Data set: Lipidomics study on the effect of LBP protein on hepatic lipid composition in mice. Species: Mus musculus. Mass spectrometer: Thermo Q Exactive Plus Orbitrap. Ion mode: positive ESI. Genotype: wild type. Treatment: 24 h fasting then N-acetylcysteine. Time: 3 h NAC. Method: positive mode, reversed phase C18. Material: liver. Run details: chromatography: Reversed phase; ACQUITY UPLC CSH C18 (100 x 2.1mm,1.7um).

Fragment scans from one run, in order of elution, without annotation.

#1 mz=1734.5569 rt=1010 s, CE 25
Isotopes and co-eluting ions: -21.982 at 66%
604.5375;19, 603.5338;51, 602.5217;19, 601.5183;33, 579.5329;7, 578.5214;40, 577.5176;100, 576.5056;17, 575.5023;30, 551.5027;7, 313.2729;4, 265.2518;9, 263.2365;3, 239.2365;5, 135.1165;4, 123.1168;4, 121.1011;5, 109.1013;7, 97.1014;5, 95.0858;10, 83.0860;6, 81.0703;8

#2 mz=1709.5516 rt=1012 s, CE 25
604.5373;19, 603.5336;34, 578.5210;52, 577.5173;100, 552.5058;10, 551.5023;20, 313.2727;1, 266.2563;1, 265.2518;6, 247.2417;1, 239.2363;4, 144.3732;1, 135.1166;2, 123.1167;2, 121.1011;2, 111.1170;1, 109.1013;3, 97.1014;3, 95.0858;5, 85.1015;2, 83.0860;3, 81.0703;3

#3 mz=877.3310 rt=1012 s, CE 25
604.5383;2, 603.5338;54, 579.5352;2, 578.5199;3, 577.5175;100, 575.5010;3, 313.2732;2, 265.2521;9, 247.2413;3, 239.2362;4, 149.1324;2, 137.1320;2, 135.1167;4, 123.1168;3, 121.1011;4, 111.1169;3, 109.1013;6, 97.1014;5, 95.0846;9, 85.1004;2, 83.0849;6, 81.0693;6

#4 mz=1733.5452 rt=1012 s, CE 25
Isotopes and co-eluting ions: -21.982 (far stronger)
605.5477;4, 603.5335;50, 601.5179;54, 600.5021;3, 599.5020;4, 579.5316;7, 577.5172;100, 576.5068;4, 575.5019;52, 551.5025;8, 313.2734;3, 265.2516;7, 263.2363;5, 239.2360;5, 135.1167;3, 123.1167;3, 121.1010;4, 109.1010;6, 97.1013;3, 95.0858;8, 83.0858;5, 81.0703;7

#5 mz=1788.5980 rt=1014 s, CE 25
632.5681;6, 631.5645;11, 630.5524;14, 629.5491;26, 606.5521;29, 605.5484;54, 604.5365;52, 603.5332;100, 602.5215;36, 601.5181;67, 578.5214;6, 577.5177;11, 576.5055;7, 575.5024;16, 265.2518;8, 263.2362;8, 123.1167;5, 109.1013;8, 97.1014;6, 95.0858;12, 83.0859;6, 81.0703;10

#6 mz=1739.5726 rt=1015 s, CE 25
881.7562;19, 880.7432;12, 879.7426;11, 607.5546;12, 606.5465;37, 605.5416;82, 604.5373;97, 603.5333;57, 602.5221;9, 582.5429;9, 581.5386;34, 580.5338;58, 579.5273;89, 578.5205;100, 577.5148;82, 576.5058;45, 575.5027;26, 265.2523;9, 109.1015;13, 95.0858;18, 83.0859;10, 81.0703;16

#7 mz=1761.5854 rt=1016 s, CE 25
630.5537;5, 629.5499;8, 606.5530;16, 605.5493;27, 604.5372;52, 603.5338;100, 602.5219;16, 601.5187;29, 580.5368;6, 579.5336;12, 578.5215;24, 577.5179;48, 576.5060;9, 575.5026;17, 265.2519;8, 263.2365;4, 123.1169;4, 109.1014;6, 97.1014;5, 95.0859;10, 83.0859;5, 81.0703;7

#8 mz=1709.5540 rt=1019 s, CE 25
605.5488;2, 603.5341;41, 601.5192;2, 579.5331;11, 578.5208;2, 577.5177;100, 576.5067;2, 575.5027;13, 551.5027;24, 313.2737;2, 265.2523;4, 239.2363;4, 144.3738;1, 135.1168;1, 123.1167;2, 121.1012;1, 109.1014;3, 97.1015;2, 95.0859;5, 85.1016;2, 83.0860;3, 81.0704;3

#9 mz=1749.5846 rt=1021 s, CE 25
618.5531;13, 617.5498;22, 606.5530;7, 605.5492;14, 604.5372;54, 603.5336;100, 602.5208;7, 601.5189;14, 592.5370;36, 591.5338;68, 580.5372;8, 579.5333;16, 578.5214;41, 577.5178;84, 576.5062;11, 575.5023;23, 565.5186;8, 265.2521;12, 109.1013;8, 95.0858;13, 83.0860;7, 81.0703;10

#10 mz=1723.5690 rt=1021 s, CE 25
604.5375;31, 603.5339;53, 592.5370;27, 591.5337;50, 579.5332;15, 578.5213;51, 577.5177;100, 576.5057;9, 575.5023;16, 566.5215;11, 565.5179;22, 551.5027;14, 359.0271;12, 355.0689;15, 300.0613;9, 299.0611;23, 265.2521;9, 240.0952;9, 239.0944;29, 225.0423;14, 167.0551;13, 95.0858;10

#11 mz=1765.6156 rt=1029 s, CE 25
632.5684;5, 631.5650;10, 608.5678;3, 607.5638;6, 606.5526;54, 605.5490;100, 604.5373;25, 603.5340;47, 580.5367;17, 579.5334;34, 578.5213;21, 577.5178;43, 267.2676;3, 265.2520;8, 123.1168;3, 121.1012;3, 111.1169;3, 109.1013;6, 97.1014;5, 95.0858;8, 83.0859;5, 81.0703;6

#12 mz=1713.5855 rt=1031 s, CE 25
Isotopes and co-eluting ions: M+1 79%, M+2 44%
607.5591;1, 606.5541;3, 605.5497;39, 604.5360;2, 603.5364;1, 580.5364;5, 579.5333;100, 578.5219;8, 577.5181;52, 552.5045;3, 551.5023;33, 267.2683;2, 265.2515;3, 239.2363;4, 123.1168;2, 111.1170;2, 109.1014;4, 97.1015;3, 95.0857;6, 85.1015;3, 83.0860;4, 81.0704;3

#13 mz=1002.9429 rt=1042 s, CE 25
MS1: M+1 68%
102.1280;8, 88.1125;100, 88.0764;1

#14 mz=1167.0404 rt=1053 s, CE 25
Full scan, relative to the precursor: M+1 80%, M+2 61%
102.1279;100

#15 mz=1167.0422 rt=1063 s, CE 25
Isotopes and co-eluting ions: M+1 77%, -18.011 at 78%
1167.0269;3, 1149.0503;1, 867.7723;2, 817.7632;2, 653.5486;1, 613.5535;2, 313.2725;1, 285.2196;1, 257.2467;4, 121.1012;1, 111.1172;2, 109.1011;1, 102.1279;100, 97.1015;3, 95.0858;2, 85.1015;2, 83.0860;2, 81.0703;1

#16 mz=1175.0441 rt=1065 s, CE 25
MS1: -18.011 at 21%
123.1169;1, 121.1012;1, 111.0918;2, 109.1011;1, 103.1312;8, 102.1280;100, 95.0859;2, 88.1123;1, 85.1012;1, 81.0701;1

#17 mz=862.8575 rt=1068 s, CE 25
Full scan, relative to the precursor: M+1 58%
862.8564;100, 606.6199;4, 603.5302;1, 596.5981;2, 589.5141;5, 578.5865;24, 577.5164;1, 575.5018;5, 565.5172;6, 563.4967;2, 311.2935;40, 283.2624;8, 123.1167;1, 111.1170;1, 109.1012;1, 97.1015;1, 95.8775;1, 95.8696;3, 95.0858;2, 85.1015;1, 83.0860;1, 81.0704;1

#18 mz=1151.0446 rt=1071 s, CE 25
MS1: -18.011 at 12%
1151.0358;1, 103.1313;2, 102.1279;100

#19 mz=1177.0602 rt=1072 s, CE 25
102.1280;100

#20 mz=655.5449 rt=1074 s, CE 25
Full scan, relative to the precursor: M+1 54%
655.5440;41, 399.3036;100, 343.2407;10, 331.2407;7, 329.2254;6, 317.2251;6, 315.2106;3, 303.2099;2, 293.2256;5, 289.1938;2, 275.1786;11, 261.1630;3, 249.1626;3, 247.1482;3, 223.1478;3, 209.1317;3, 207.1164;3, 197.1316;2, 123.1170;3, 119.0849;2, 95.0860;3, 93.0696;2

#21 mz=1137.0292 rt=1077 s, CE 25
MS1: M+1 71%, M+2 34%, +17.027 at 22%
102.1279;2, 88.1124;100

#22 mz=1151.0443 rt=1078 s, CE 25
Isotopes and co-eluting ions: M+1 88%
103.1310;1, 102.1279;100, 88.1125;4

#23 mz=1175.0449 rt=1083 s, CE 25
102.1278;100

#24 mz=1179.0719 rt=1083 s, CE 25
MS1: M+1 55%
103.1312;1, 102.1279;100, 88.1124;2

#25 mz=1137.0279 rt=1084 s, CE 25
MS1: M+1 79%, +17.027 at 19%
102.1279;14, 89.1156;3, 88.1124;100

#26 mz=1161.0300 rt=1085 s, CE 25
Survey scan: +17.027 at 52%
88.1124;100

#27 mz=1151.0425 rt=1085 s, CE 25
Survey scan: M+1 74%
103.1313;4, 102.1279;100

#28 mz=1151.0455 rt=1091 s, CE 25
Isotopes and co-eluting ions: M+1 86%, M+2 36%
877.7953;1, 102.1279;100, 88.1125;5

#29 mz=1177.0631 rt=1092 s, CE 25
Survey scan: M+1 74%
877.7988;1, 102.1279;100

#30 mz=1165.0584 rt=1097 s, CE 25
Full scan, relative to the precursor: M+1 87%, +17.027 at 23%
116.1434;3, 102.1279;46, 88.1124;100

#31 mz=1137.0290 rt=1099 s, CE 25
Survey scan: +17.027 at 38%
839.7831;2, 599.5041;1, 88.1124;100

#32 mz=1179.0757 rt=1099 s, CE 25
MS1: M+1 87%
103.1312;1, 102.1279;100

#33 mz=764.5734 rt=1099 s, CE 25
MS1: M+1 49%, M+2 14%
623.5025;25, 575.5027;1, 313.2734;1, 239.2370;1, 109.1012;2, 102.1279;100, 95.0859;2, 93.0702;1, 91.0545;2, 85.1014;1, 83.0858;1, 81.0703;1

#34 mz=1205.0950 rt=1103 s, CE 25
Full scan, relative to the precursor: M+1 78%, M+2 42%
907.8377;2, 905.8330;2, 883.8430;3, 882.8324;2, 857.8143;1, 599.5029;2, 369.3497;3, 337.2729;1, 203.1799;1, 147.1169;1, 133.1013;1, 109.1015;2, 102.1279;100, 97.1014;1, 95.0860;2, 83.0859;1, 81.0704;2

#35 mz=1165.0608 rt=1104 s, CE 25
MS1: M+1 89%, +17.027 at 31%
867.8135;2, 599.5038;2, 102.1279;4, 88.1124;100

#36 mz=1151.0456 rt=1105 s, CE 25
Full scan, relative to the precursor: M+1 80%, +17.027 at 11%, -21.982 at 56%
853.7994;5, 599.5026;3, 102.1279;100, 88.1124;3

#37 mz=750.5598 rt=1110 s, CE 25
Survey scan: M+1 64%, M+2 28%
575.5017;2, 477.3561;2, 301.2122;1, 102.1277;2, 95.0857;2, 88.1124;100

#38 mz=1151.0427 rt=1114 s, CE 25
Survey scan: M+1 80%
853.7958;3, 599.5023;2, 177.1637;5, 137.1322;1, 121.1010;2, 119.0856;1, 109.1014;1, 102.1279;100, 95.0858;3, 88.1124;2

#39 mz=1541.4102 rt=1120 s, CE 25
203.1791;18, 189.1640;20, 177.1635;18, 175.1477;20, 163.1478;41, 161.1321;30, 159.1163;17, 149.1321;57, 147.1166;30, 137.1321;19, 135.1165;49, 133.1010;24, 123.1167;51, 121.1011;62, 119.0855;27, 109.1012;74, 107.0856;49, 105.0700;22, 95.0858;95, 93.0702;29, 81.0703;100, 79.0546;18

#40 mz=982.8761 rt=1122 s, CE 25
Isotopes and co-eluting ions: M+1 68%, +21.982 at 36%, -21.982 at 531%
685.6108;1, 301.2190;2, 122.0813;4, 103.1312;2, 102.1280;100, 88.1124;4, 85.1015;2

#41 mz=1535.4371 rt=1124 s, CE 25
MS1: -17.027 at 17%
203.1792;15, 189.1634;12, 177.1632;9, 175.1481;10, 163.1478;21, 161.1322;19, 149.1323;38, 147.1162;14, 137.1324;16, 135.1165;31, 133.1010;14, 123.1168;30, 121.1011;44, 119.0856;19, 109.1013;54, 107.0856;31, 105.0699;14, 95.0858;73, 93.0703;24, 83.0857;9, 81.0703;100, 79.0546;14

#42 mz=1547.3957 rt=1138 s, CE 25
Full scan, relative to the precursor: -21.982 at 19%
301.2198;21, 217.1949;13, 189.1637;17, 177.1633;13, 175.1476;13, 163.1478;29, 161.1321;26, 149.1323;49, 147.1163;24, 137.1323;18, 135.1169;42, 133.1011;18, 123.1166;39, 121.1012;58, 119.0857;27, 109.1013;61, 107.0857;35, 105.0698;16, 95.0858;80, 93.0701;27, 81.0703;100, 79.0547;22

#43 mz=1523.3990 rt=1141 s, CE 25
203.1791;12, 189.1634;15, 177.1636;13, 175.1478;13, 163.1478;25, 161.1323;22, 159.1165;13, 149.1323;44, 147.1166;17, 137.1323;15, 135.1166;33, 133.1011;15, 123.1167;35, 121.1012;48, 119.0855;21, 109.1013;58, 107.0857;35, 105.0701;15, 95.0858;74, 93.0702;27, 81.0703;100, 79.0547;14

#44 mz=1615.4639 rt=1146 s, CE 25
301.2299;12, 189.1634;16, 177.1634;14, 163.1477;22, 161.1324;22, 149.1323;43, 147.1163;21, 137.1319;14, 135.1167;35, 133.1012;17, 123.1167;26, 121.1012;51, 119.0856;27, 109.1013;56, 107.0858;38, 105.0703;16, 95.0859;77, 93.0703;28, 91.0546;12, 83.0860;14, 81.0703;100, 79.0546;19

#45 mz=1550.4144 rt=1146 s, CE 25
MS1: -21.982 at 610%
203.1793;16, 189.1642;15, 177.1631;15, 163.1479;25, 161.1324;24, 159.1164;15, 149.1321;47, 147.1168;20, 137.1325;15, 135.1167;40, 133.1010;19, 123.1167;36, 121.1011;53, 119.0857;25, 109.1014;69, 107.0858;39, 105.0701;18, 95.0858;85, 93.0702;33, 83.0859;15, 81.0703;100, 79.0545;17

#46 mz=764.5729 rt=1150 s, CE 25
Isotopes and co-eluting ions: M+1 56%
623.5027;25, 575.4989;1, 491.3733;1, 313.2733;1, 109.1012;1, 102.1280;100, 95.0859;2, 91.0545;1, 85.1016;1, 81.0704;2

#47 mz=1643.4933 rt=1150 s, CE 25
301.2369;18, 189.1634;16, 175.1478;12, 163.1477;22, 161.1320;20, 159.1164;12, 149.1324;42, 147.1165;22, 137.1325;15, 135.1167;27, 133.1011;17, 123.1170;34, 121.1012;50, 119.0855;22, 109.1012;55, 107.0857;39, 105.0701;16, 95.0859;81, 93.0701;27, 83.0859;12, 81.0704;100, 79.0547;18

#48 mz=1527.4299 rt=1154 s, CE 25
203.1791;13, 189.1635;16, 177.1634;16, 175.1478;14, 163.1478;28, 161.1322;21, 149.1322;50, 147.1166;20, 137.1322;19, 135.1166;38, 133.1011;15, 123.1168;41, 121.1012;51, 119.0855;19, 109.1013;65, 107.0857;36, 105.0701;14, 95.0858;83, 93.0702;26, 83.0859;13, 81.0703;100, 79.0547;16

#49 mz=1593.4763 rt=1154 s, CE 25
203.1792;12, 189.1635;16, 177.1635;16, 175.1478;15, 163.1478;26, 161.1322;23, 149.1322;45, 147.1165;20, 137.1323;17, 135.1166;36, 133.1010;16, 123.1168;38, 121.1012;50, 119.0855;21, 109.1013;62, 107.0857;38, 105.0701;15, 95.0858;81, 93.0702;26, 83.0859;13, 81.0703;100, 79.0547;18

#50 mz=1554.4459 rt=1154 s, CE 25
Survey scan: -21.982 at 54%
203.1793;12, 189.1640;18, 177.1633;21, 163.1481;20, 161.1323;23, 149.1320;47, 147.1168;22, 137.1326;15, 135.1169;30, 133.1012;13, 123.1165;33, 121.1011;48, 119.0856;22, 109.1011;65, 107.0858;41, 105.0699;15, 97.1013;16, 95.0858;82, 93.0701;31, 83.0860;14, 81.0703;100, 79.0551;15

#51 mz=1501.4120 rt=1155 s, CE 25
203.1790;14, 189.1633;18, 177.1634;16, 175.1477;15, 163.1477;29, 161.1321;23, 149.1322;50, 147.1165;19, 137.1322;20, 135.1166;38, 133.1010;16, 123.1167;41, 121.1011;50, 119.0855;20, 109.1013;66, 107.0856;37, 105.0700;14, 95.0858;83, 93.0702;24, 83.0859;13, 81.0703;100, 79.0547;16

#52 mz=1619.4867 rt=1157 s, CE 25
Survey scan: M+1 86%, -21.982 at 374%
203.1799;15, 189.1635;16, 177.1635;17, 175.1483;18, 163.1481;25, 161.1322;26, 149.1323;48, 147.1167;22, 137.1326;18, 135.1167;38, 133.1009;18, 123.1168;43, 121.1013;57, 119.0853;25, 109.1014;67, 107.0856;45, 105.0702;18, 95.0858;86, 93.0703;27, 83.0858;19, 81.0704;100, 79.0547;19

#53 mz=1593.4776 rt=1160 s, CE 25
203.1792;13, 189.1635;17, 177.1634;15, 175.1478;14, 163.1478;27, 161.1322;22, 149.1323;45, 147.1166;20, 137.1323;17, 135.1167;38, 133.1010;16, 123.1168;37, 121.1012;52, 119.0856;20, 109.1014;60, 107.0857;36, 105.0701;15, 95.0859;80, 93.0702;26, 83.0859;13, 81.0704;100, 79.0547;14

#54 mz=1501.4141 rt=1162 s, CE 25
203.1790;13, 189.1634;15, 177.1635;17, 163.1478;28, 161.1323;18, 149.1323;44, 147.1166;19, 137.1324;18, 135.1167;36, 133.1012;13, 123.1168;39, 121.1012;48, 119.0855;20, 109.1013;63, 107.0858;35, 105.0701;13, 97.1015;13, 95.0859;84, 93.0702;24, 83.0860;13, 81.0704;100, 79.0547;17

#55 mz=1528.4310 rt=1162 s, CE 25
189.1636;15, 177.1634;15, 175.1477;12, 163.1477;23, 161.1322;20, 149.1322;44, 147.1164;17, 137.1324;17, 135.1166;32, 133.1013;14, 123.1168;36, 121.1012;43, 119.0855;17, 109.1012;55, 107.0856;33, 105.0700;14, 97.1015;15, 95.0858;77, 93.0702;28, 83.0860;13, 81.0703;100, 79.0548;14

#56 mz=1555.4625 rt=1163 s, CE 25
203.1789;13, 189.1634;16, 177.1636;15, 175.1480;14, 163.1479;31, 161.1326;21, 149.1322;54, 147.1167;20, 137.1324;15, 135.1165;37, 133.1013;14, 123.1166;37, 121.1012;49, 119.0856;22, 109.1014;66, 107.0856;39, 105.0701;15, 97.1015;14, 95.0858;83, 93.0703;27, 81.0703;100, 79.0547;15

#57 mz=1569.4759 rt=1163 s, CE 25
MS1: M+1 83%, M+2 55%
203.1790;12, 189.1636;17, 177.1636;16, 175.1481;13, 163.1477;28, 161.1322;21, 149.1323;46, 147.1165;19, 137.1323;21, 135.1166;37, 133.1011;14, 123.1168;39, 121.1012;49, 119.0855;21, 109.1013;64, 107.0857;34, 105.0701;17, 95.0858;80, 93.0702;27, 83.0860;14, 81.0704;100, 79.0547;17

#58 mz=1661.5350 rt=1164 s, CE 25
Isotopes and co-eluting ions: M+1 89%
203.1790;14, 189.1635;16, 177.1634;16, 175.1479;17, 163.1478;27, 161.1320;24, 159.1166;12, 149.1322;48, 147.1166;21, 137.1323;17, 135.1166;35, 133.1010;18, 123.1168;41, 121.1011;54, 119.0856;20, 109.1013;61, 107.0856;38, 105.0701;15, 95.0858;81, 93.0702;26, 81.0703;100, 79.0547;15

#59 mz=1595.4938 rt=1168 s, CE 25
203.1790;14, 189.1639;16, 177.1633;15, 175.1480;13, 163.1476;26, 161.1323;21, 149.1323;44, 147.1166;19, 137.1322;18, 135.1166;34, 133.1010;15, 123.1168;35, 121.1012;47, 119.0857;19, 109.1013;63, 107.0857;38, 105.0701;15, 97.1016;12, 95.0859;79, 93.0702;26, 81.0703;100, 79.0546;15

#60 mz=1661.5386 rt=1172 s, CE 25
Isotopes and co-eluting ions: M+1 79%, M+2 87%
301.2113;14, 217.1952;13, 189.1633;16, 177.1635;13, 175.1482;15, 163.1479;28, 161.1324;26, 149.1322;45, 147.1168;27, 137.1323;19, 135.1167;37, 133.1013;15, 123.1169;37, 121.1011;48, 119.0854;24, 109.1015;53, 107.0856;38, 105.0701;21, 95.0859;84, 93.0704;21, 81.0704;100, 79.0547;17

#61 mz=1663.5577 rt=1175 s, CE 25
203.1793;12, 189.1635;14, 177.1636;14, 175.1479;14, 163.1478;22, 161.1321;20, 149.1322;40, 147.1165;20, 137.1322;15, 135.1166;35, 133.1010;15, 123.1168;36, 121.1012;50, 119.0855;19, 109.1013;62, 107.0857;35, 105.0701;15, 95.0859;81, 93.0702;27, 83.0859;13, 81.0703;100, 79.0547;17

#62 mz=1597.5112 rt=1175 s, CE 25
189.1633;14, 184.0726;15, 177.1633;15, 175.1478;13, 163.1479;24, 161.1321;21, 149.1321;44, 147.1166;17, 137.1322;18, 135.1165;32, 133.1008;15, 123.1168;42, 121.1012;48, 119.0855;21, 109.1012;63, 107.0856;38, 105.0699;13, 97.1015;13, 95.0858;82, 93.0701;26, 81.0703;100, 79.0548;17

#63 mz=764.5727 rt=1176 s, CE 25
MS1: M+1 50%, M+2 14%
623.5024;22, 313.2736;1, 102.1279;100, 95.0857;2, 81.0701;1
